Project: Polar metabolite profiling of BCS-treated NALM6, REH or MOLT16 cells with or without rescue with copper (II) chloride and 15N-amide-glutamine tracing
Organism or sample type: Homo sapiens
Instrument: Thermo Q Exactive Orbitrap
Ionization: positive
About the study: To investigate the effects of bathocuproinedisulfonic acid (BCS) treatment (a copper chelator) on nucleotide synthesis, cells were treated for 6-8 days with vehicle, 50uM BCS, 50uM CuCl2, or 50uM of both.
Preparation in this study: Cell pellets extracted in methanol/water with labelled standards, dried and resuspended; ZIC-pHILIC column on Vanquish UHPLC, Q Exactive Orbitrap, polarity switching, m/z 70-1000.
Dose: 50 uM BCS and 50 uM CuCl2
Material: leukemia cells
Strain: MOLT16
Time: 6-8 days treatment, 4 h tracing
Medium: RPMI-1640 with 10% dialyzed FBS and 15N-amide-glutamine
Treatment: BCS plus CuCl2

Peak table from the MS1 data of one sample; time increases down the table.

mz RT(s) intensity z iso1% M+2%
289.030 500 2.8e5 - - -
254.069 500 2.7e5 - - -
177.088 500 2.2e5 - - -
88.039 500 1.6e5 - - -
513.147 500 1.5e5 - - -
340.986 500 1.4e5 - - -
454.118 500 1.3e5 - - -
383.092 500 1.2e5 - - -
228.232 500 1.2e5 - - -
429.001 500 1.1e5 - - -
173.045 500 1.1e5 - - -
306.013 500 1.1e5 - - -
543.158 500 1.0e5 - - -
211.071 500 8.4e4 - - -
303.048 501 8.2e5 1 13 -
298.093 501 6.3e5 - - -
472.109 501 6.2e5 - - -
143.045 501 5.3e5 - - -
199.072 501 3.1e5 - - -
407.020 501 3.0e5 - - -
234.061 501 2.7e5 - - -
294.100 501 2.5e5 - - -
332.096 501 2.2e5 - - -
471.113 501 1.9e5 - - -
193.048 501 1.9e5 - - -
302.052 501 1.7e5 - - -
163.050 501 1.3e5 - - -
332.060 501 1.3e5 - - -
297.097 501 1.2e5 - - -
373.123 501 1.1e5 - - -
235.092 503 8.0e5 - - -
190.071 503 6.0e5 - - -
315.079 503 5.0e5 - - -
280.102 503 2.1e5 - - -
177.051 503 1.8e5 - - -
666.131 503 1.8e5 - - -
181.061 503 1.7e5 - - -
325.030 503 1.7e5 - - -
249.060 503 1.3e5 - - -
344.993 503 1.2e5 - - -
170.118 503 1.1e5 - - -
380.166 503 9.5e4 - - -
302.086 503 8.9e4 - - -
231.050 504 1.4e5 - - -
214.083 504 1.2e5 - - -
297.068 504 1.1e5 - - -
126.103 506 4.1e5 - - -
234.097 506 3.3e5 - - -
151.098 506 2.7e5 - - -
153.114 506 2.2e5 - - -
319.123 506 1.9e5 - - -
349.087 506 1.5e5 - - -
165.114 506 1.4e5 - - -
358.054 506 1.4e5 - - -
301.102 506 1.1e5 - - -
284.069 507 5.6e5 - - -
236.014 507 5.3e5 - - -
359.071 507 4.3e5 - - -
128.118 507 1.8e5 - - -
271.042 507 1.4e5 - - -
322.105 507 1.4e5 - - -
158.165 507 1.4e5 - - -
178.109 507 1.2e5 - - -
485.101 507 9.0e4 - - -
277.102 509 5.3e5 - - -
140.034 509 3.9e5 - - -
195.062 509 3.1e5 - - -
397.073 509 3.0e5 - - -
216.087 509 2.4e5 - - -
324.091 509 1.4e5 - - -
359.057 509 1.4e5 - - -
410.082 509 1.3e5 - - -
277.128 510 5.1e5 - - -
333.092 510 4.4e5 - - -
204.050 510 4.4e5 - - -
463.119 510 4.3e5 - - -
261.071 510 4.2e5 - - -
392.118 510 1.4e5 - - -
357.080 510 1.4e5 - - -
320.096 510 1.3e5 - - -
407.080 510 1.3e5 - - -
445.108 510 1.3e5 - - -
339.102 510 1.3e5 - - -
380.117 510 1.2e5 - - -
349.075 510 1.0e5 - - -
361.123 510 9.6e4 - - -
477.080 510 8.7e4 - - -
288.070 512 5.3e5 - - -
291.051 512 3.7e5 - - -
285.071 512 1.9e5 - - -
147.040 512 1.9e5 - - -
200.056 512 1.9e5 - - -
270.060 512 1.6e5 - - -
385.086 512 1.3e5 - - -
138.103 512 1.2e5 - - -
239.066 513 5.4e5 - - -
209.077 513 5.3e5 - - -
142.050 513 4.7e5 - - -
308.077 513 2.4e5 - - -
313.033 513 2.3e5 - - -
